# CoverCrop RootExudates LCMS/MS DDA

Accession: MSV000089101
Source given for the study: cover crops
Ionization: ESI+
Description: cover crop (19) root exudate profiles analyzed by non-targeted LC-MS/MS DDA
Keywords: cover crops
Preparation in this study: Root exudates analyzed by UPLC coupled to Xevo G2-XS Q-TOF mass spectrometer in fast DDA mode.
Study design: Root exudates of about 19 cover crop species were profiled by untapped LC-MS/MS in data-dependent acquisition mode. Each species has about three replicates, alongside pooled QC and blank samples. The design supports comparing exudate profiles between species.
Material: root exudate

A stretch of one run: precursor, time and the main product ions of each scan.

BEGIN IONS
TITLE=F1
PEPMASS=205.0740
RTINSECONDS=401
129.069 49
141.071 58
142.078 152
143.084 41
144.096 48
147.028 124
148.035 328
157.102 847
158.103 77
161.043 568
162.049 999
163.058 294
172.126 167
175.059 490
176.066 550
177.073 290
190.079 35
END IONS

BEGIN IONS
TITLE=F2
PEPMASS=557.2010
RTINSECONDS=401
195.064 162
213.074 106
281.100 784
282.105 59
299.111 638
300.116 66
367.137 999
368.140 74
385.146 652
386.152 70
453.174 598
454.176 80
471.184 474
472.184 72
END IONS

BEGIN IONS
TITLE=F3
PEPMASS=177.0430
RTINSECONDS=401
128.064 59
129.069 110
147.026 444
148.031 38
161.042 978
162.050 999
163.052 78
END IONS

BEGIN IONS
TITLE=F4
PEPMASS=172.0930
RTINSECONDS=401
91.056 32
105.070 54
115.054 96
117.071 51
128.060 63
129.071 136
141.070 294
142.078 999
143.082 106
157.102 326
158.074 52
END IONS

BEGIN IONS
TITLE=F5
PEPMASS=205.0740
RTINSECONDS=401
119.084 52
129.070 51
142.077 164
142.085 73
143.084 55
143.093 33
144.095 42
147.024 73
148.034 297
149.040 38
157.101 846
158.099 35
158.106 85
161.042 718
162.050 999
163.058 348
164.061 43
172.126 199
173.130 42
175.057 509
176.066 474
177.075 369
190.081 53
END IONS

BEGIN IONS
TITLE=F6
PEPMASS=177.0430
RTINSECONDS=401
105.070 37
128.058 49
128.065 54
129.069 75
147.028 501
161.042 820
162.050 999
163.053 70
END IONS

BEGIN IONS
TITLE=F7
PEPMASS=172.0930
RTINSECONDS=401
91.056 57
115.054 130
117.072 53
128.063 100
129.069 143
129.077 47
131.083 45
141.071 452
142.077 999
143.083 103
157.103 408
158.074 55
158.107 46
END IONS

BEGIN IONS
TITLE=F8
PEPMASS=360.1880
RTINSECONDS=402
124.077 77
177.093 46
180.104 75
204.102 163
214.124 52
222.115 86
250.145 128
260.129 77
278.139 999
279.144 119
END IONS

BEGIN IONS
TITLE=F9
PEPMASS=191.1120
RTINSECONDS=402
77.040 87
79.055 102
91.055 489
93.070 57
103.054 126
103.061 56
105.070 999
108.058 62
115.054 179
117.070 279
118.075 62
119.086 839
120.092 80
121.066 112
123.081 479
123.089 104
129.070 121
131.084 75
133.102 299
135.081 212
135.117 143
142.079 63
145.067 68
146.073 45
147.081 196
161.097 60
162.105 80
175.118 45
END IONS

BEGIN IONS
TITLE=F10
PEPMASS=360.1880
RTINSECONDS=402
124.075 58
177.094 35
180.103 54
204.102 177
214.123 57
217.125 32
222.115 105
232.136 34
250.147 142
260.129 72
278.139 999
279.143 115
END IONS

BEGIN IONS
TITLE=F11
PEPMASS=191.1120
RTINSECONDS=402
79.055 132
91.054 525
103.054 105
105.070 999
107.086 72
115.053 180
115.060 60
116.059 67
117.071 294
118.077 133
119.086 778
120.093 69
121.066 83
123.082 608
129.072 140
130.076 81
131.085 173
133.100 154
133.109 79
135.082 223
135.119 95
145.065 107
146.073 76
147.079 224
149.094 92
151.053 74
161.096 76
162.105 79
END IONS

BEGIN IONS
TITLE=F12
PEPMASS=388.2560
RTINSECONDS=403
97.077 37
98.099 89
100.112 93
100.119 30
114.091 238
124.076 109
138.132 42
155.128 54
181.114 50
186.096 49
206.153 54
213.192 71
213.206 108
224.165 999
225.163 68
226.185 31
230.242 32
265.139 46
266.212 39
266.226 48
282.256 33
297.276 36
305.895 41
322.266 46
365.295 31
370.286 58
371.152 36
388.253 44
END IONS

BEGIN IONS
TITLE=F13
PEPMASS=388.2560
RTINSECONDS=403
98.097 111
100.109 65
114.091 360
114.098 120
121.105 157
122.105 61
124.080 181
138.126 86
148.123 87
149.096 93
156.077 70
166.124 73
196.168 106
196.178 97
205.118 141
206.158 62
206.203 61
209.169 113
210.147 64
213.104 81
224.167 999
225.165 91
230.227 63
266.213 148
266.225 60
305.886 62
330.184 69
347.198 133
END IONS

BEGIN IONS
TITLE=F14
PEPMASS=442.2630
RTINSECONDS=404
107.049 39
154.125 111
172.133 999
173.137 56
233.081 43
278.176 747
279.177 98
399.179 35
END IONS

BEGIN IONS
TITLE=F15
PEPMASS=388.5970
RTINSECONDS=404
100.113 333
114.090 915
114.098 323
117.066 217
132.078 263
134.129 238
138.131 405
148.117 205
149.097 260
150.094 238
155.129 188
166.122 200
171.120 196
178.088 213
182.153 205
209.132 278
210.150 217
214.207 204
224.151 196
224.166 999
225.167 256
226.182 263
237.129 477
256.113 262
265.131 349
307.108 263
347.190 215
370.214 249
END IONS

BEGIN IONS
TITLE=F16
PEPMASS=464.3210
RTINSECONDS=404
100.112 428
114.091 999
121.104 392
149.092 326
155.129 433
159.093 535
166.123 357
196.168 285
220.184 663
222.171 280
265.236 382
268.213 290
277.129 347
293.118 438
300.179 311
300.227 415
314.287 280
322.149 341
323.231 555
333.274 413
363.705 413
379.306 433
418.341 280
419.257 295
435.340 341
446.328 301
453.349 581
464.321 448
END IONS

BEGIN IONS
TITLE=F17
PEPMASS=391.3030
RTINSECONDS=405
210.185 999
211.189 113
227.213 129
END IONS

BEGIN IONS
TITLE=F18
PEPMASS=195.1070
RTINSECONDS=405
72.940 84
77.039 81
79.054 172
79.061 253
81.069 289
85.067 107
91.057 658
93.070 829
95.084 164
105.070 160
107.087 999
108.088 85
117.069 100
119.084 78
121.066 73
121.106 95
129.072 116
133.101 134
135.078 77
135.094 91
135.111 156
135.120 463
136.124 74
144.097 155
165.064 78
165.081 118
180.091 226
181.083 80
END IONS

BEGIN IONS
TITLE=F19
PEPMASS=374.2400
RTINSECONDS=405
96.046 33
128.071 156
131.086 44
210.149 999
211.155 101
END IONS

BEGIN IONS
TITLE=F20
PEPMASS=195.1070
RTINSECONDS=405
67.055 238
72.937 179
77.035 142
77.040 231
77.047 138
79.051 134
79.057 435
81.068 356
81.074 144
82.072 121
91.052 249
91.056 597
93.070 999
105.069 237
106.084 191
107.084 722
107.091 324
108.089 131
113.965 134
121.100 150
135.118 555
135.130 161
152.059 186
178.076 126
179.090 227
180.081 223
180.096 255
181.093 343
END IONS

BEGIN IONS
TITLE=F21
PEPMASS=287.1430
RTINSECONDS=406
131.093 95
188.142 101
205.096 999
206.104 135
228.239 140
END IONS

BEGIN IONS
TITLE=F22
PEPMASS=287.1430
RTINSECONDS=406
142.080 104
145.100 69
175.115 77
187.107 76
203.166 68
205.095 999
205.107 204
216.168 74
228.247 86
231.108 72
270.235 86
END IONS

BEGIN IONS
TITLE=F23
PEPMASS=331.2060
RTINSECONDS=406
89.003 533
92.107 410
95.084 492
119.086 369
161.097 402
161.130 361
162.135 459
167.113 385
173.099 385
198.055 385
201.089 999
201.101 328
203.037 484
203.071 385
217.168 336
220.106 467
222.113 418
232.157 787
243.133 336
247.106 443
250.179 394
271.133 361
273.146 369
290.199 405
291.127 353
291.151 558
291.174 517
295.186 385
END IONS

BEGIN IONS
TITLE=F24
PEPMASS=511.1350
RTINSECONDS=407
149.024 193
207.066 222
247.058 31
265.107 999
266.112 84
287.091 76
END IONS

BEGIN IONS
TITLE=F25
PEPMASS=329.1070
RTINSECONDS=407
95.084 62
117.144 42
130.064 57
148.080 50
164.153 76
173.074 156
188.146 46
202.004 44
202.893 46
213.118 59
220.111 50
228.127 45
233.094 43
244.100 81
247.117 117
247.137 58
258.126 58
269.115 134
269.153 67
270.120 66
273.112 48
285.083 59
287.167 97
287.183 58
288.178 999
289.150 75
289.179 117
289.194 98
END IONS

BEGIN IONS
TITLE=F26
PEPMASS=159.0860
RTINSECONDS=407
91.052 200
91.058 144
102.055 40
103.055 67
105.068 120
105.073 72
115.056 419
116.060 169
117.067 71
119.086 171
119.095 52
127.053 37
127.062 40
128.057 64
128.064 133
129.070 999
130.080 147
131.085 92
142.077 46
143.078 58
144.064 47
144.080 32
144.086 45
144.098 118
145.092 117
END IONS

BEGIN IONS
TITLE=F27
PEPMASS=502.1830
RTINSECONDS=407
100.116 42
105.072 37
114.064 63
166.127 40
185.067 36
194.087 40
196.173 71
207.060 59
207.072 87
229.047 999
230.051 94
268.218 64
273.891 45
280.068 40
296.146 56
310.921 39
322.269 55
338.197 77
338.226 107
338.242 202
367.973 39
368.805 50
393.222 48
403.109 39
458.229 68
484.188 89
484.203 117
485.206 59
END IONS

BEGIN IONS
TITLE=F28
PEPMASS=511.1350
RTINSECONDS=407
149.024 243
207.065 197
247.060 32
265.107 999
266.110 103
287.090 72
END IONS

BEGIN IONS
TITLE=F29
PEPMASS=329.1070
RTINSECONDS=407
95.092 173
129.081 155
133.071 164
143.088 190
145.112 151
148.128 336
154.136 155
174.092 164
185.095 368
206.103 279
220.111 159
222.134 151
225.118 155
228.133 159
240.164 159
242.127 159
247.018 230
247.121 168
247.186 186
255.190 199
269.115 363
269.126 151
287.172 288
288.176 999
288.190 335
289.124 298
289.139 182
289.188 532
END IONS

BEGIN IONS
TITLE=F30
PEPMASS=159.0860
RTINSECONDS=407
89.030 39
91.056 410
103.053 41
105.068 139
105.076 115
115.053 321
115.058 324
116.060 145
116.068 38
117.071 134
119.084 93
119.091 39
127.057 165
128.060 564
128.068 237
129.070 999
130.076 477
131.087 200
131.096 70
132.094 103
141.074 60
143.081 75
144.059 93
144.083 176
144.097 372
145.056 49
145.091 52
157.088 49
END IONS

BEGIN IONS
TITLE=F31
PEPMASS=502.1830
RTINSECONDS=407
114.085 46
125.128 44
133.100 71
149.024 68
171.001 42
196.173 40
207.063 151
207.077 66
213.193 52
217.095 41
229.048 999
230.056 38
266.736 44
297.160 52
302.179 42
324.694 65
329.245 39
338.181 58
338.203 101
338.234 246
339.234 53
388.292 67
400.295 71
403.106 114
421.099 53
441.224 64
484.264 52
485.200 39
END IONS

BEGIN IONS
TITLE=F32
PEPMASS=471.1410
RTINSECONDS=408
149.024 999
189.061 59
207.066 440
265.108 357
266.109 67
306.204 56
306.232 38
307.217 40
308.223 553
END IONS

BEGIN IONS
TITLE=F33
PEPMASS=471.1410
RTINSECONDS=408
126.127 35
149.022 999
149.032 203
149.106 32
150.025 55
161.060 41
189.056 80
207.067 630
227.131 38
265.105 433
265.115 203
266.115 64
306.227 37
308.189 31
308.223 619
END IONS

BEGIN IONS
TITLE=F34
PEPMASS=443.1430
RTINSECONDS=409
99.044 35
112.121 37
114.092 31
149.094 69
151.092 32
153.116 33
161.071 31
182.128 35
233.079 999
234.083 133
278.217 34
279.212 61
280.187 115
280.200 84
357.192 48
393.223 33
399.178 117
400.215 33
407.308 33
411.145 43
END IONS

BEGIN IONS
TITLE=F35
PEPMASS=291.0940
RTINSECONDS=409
77.039 101
93.070 136
105.030 432
105.037 999
105.070 89
106.038 57
107.088 44
119.085 86
120.094 64
128.066 77
157.101 86
161.095 62
173.063 353
174.063 137
182.120 50
185.094 229
185.104 85
186.101 78
186.109 63
192.028 51
194.161 86
199.106 54
199.160 49
203.110 110
227.148 75
228.108 44
235.092 54
264.107 54
END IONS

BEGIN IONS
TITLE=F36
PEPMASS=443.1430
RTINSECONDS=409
123.087 57
133.070 55
141.094 40
149.098 41
233.081 999
234.083 102
275.104 34
279.225 36
280.193 187
280.225 40
301.217 33
399.178 155
400.203 45
411.148 57
425.203 32
END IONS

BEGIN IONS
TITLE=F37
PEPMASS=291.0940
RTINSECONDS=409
77.040 85
105.036 999
105.064 50
105.079 53
106.032 61
106.080 67
107.086 47
121.066 67
127.065 91
131.088 116
135.084 59
143.086 65
149.102 92
155.086 76
171.083 124
173.058 214
173.068 56
173.124 74
174.094 53
184.136 61
185.095 172
185.104 85
197.147 56
199.152 128
210.116 81
227.142 78
233.116 48
277.178 123
END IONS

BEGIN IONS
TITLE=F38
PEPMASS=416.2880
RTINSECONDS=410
131.087 37
147.060 61
152.110 40
154.126 80
165.136 31
172.134 58
175.119 31
200.106 33
252.190 96
252.206 136
253.151 33
254.211 999
255.213 131
261.130 34
355.251 41
358.203 39
359.227 31
380.185 79
END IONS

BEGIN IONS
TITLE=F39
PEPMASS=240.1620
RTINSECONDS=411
95.085 433
97.104 133
105.066 252
109.101 161
112.114 133
122.095 125
140.109 731
158.168 113
159.022 322
168.082 366
168.090 347
169.091 292
170.093 279
171.102 173
182.101 224
183.107 167
185.114 153
196.123 184
197.115 203
197.124 327
198.126 217
198.134 119
208.134 110
211.136 999
212.140 153
224.148 127
225.132 153
225.146 292
END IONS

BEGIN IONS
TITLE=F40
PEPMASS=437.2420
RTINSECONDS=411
79.057 162
100.111 134
121.109 182
141.125 220
146.066 138
149.098 185
151.074 177
168.140 226
174.056 321
245.166 564
247.117 177
267.734 137
272.142 167
274.143 187
274.177 758
274.191 335
274.222 260
281.170 134
292.131 172
293.148 137
317.750 182
391.209 177
394.215 167
396.208 149
412.205 144
419.200 157
420.241 190
437.243 999
END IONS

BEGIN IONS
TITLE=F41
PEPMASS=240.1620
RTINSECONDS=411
95.087 305
97.103 107
105.070 104
109.101 176
120.100 412
135.083 120
140.107 334
147.017 115
153.073 144
159.020 229
159.030 211
170.107 139
171.110 107
180.089 163
182.096 190
183.106 150
184.111 334
185.130 167
197.118 665
199.136 120
210.129 767
211.137 999
211.153 148
212.055 112
224.143 345
225.118 139
225.147 283
238.161 128
END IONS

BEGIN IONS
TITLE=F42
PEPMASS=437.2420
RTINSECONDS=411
93.073 101
114.090 164
121.105 260
149.096 241
168.142 210
189.082 159
199.171 134
205.175 105
215.153 110
217.169 115
245.166 173
255.141 108
261.103 141
267.107 208
274.181 999
274.220 105
275.124 110
281.103 110
297.152 101
312.258 122
339.137 143
367.787 201
375.205 115
391.204 138
418.468 122
420.218 178
420.325 178
434.234 119
END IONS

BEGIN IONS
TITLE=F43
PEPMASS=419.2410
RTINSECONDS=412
145.074 89
149.093 37
173.073 140
255.149 999
256.155 131
END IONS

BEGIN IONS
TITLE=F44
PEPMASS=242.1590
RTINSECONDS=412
156.100 34
157.093 85
170.095 124
171.120 38
172.128 70
184.112 222
185.117 999
185.126 948
186.124 178
197.135 31
198.128 141
199.132 58
209.116 67
213.152 44
224.145 119
227.164 33
242.162 31
END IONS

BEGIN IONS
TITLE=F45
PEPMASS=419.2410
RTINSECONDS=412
145.075 57
145.082 50
149.094 34
173.070 112
173.079 44
255.150 999
256.153 163
END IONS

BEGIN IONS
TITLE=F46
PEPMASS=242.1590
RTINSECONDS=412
157.093 65
168.080 31
170.093 78
171.102 32
184.111 58
184.121 38
185.120 999
185.130 390
186.122 56
186.131 49
198.131 126
199.133 72
200.141 35
209.125 56
224.142 95
224.152 78
226.133 48
END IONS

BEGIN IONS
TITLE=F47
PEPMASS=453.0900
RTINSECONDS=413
149.023 362
171.004 146
207.065 999
208.065 44
208.074 48
229.048 786
230.052 109
265.108 655
266.109 47
END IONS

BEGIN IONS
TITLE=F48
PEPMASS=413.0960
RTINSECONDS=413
149.023 628
189.055 447
190.058 36
207.066 159
297.039 999
298.043 136
355.081 284
356.085 38
END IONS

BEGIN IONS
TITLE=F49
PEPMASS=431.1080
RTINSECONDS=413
149.023 999
189.055 146
207.065 876
208.069 67
265.106 164
297.040 331
298.042 37
355.081 166
END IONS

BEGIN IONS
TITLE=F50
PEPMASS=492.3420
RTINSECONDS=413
328.248 999
329.247 106
329.263 58
453.121 107
END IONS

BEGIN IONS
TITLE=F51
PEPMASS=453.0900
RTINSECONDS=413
149.023 383
171.006 197
189.057 44
207.065 999
208.071 45
229.048 897
230.053 66
265.107 556
265.118 168
266.112 66
END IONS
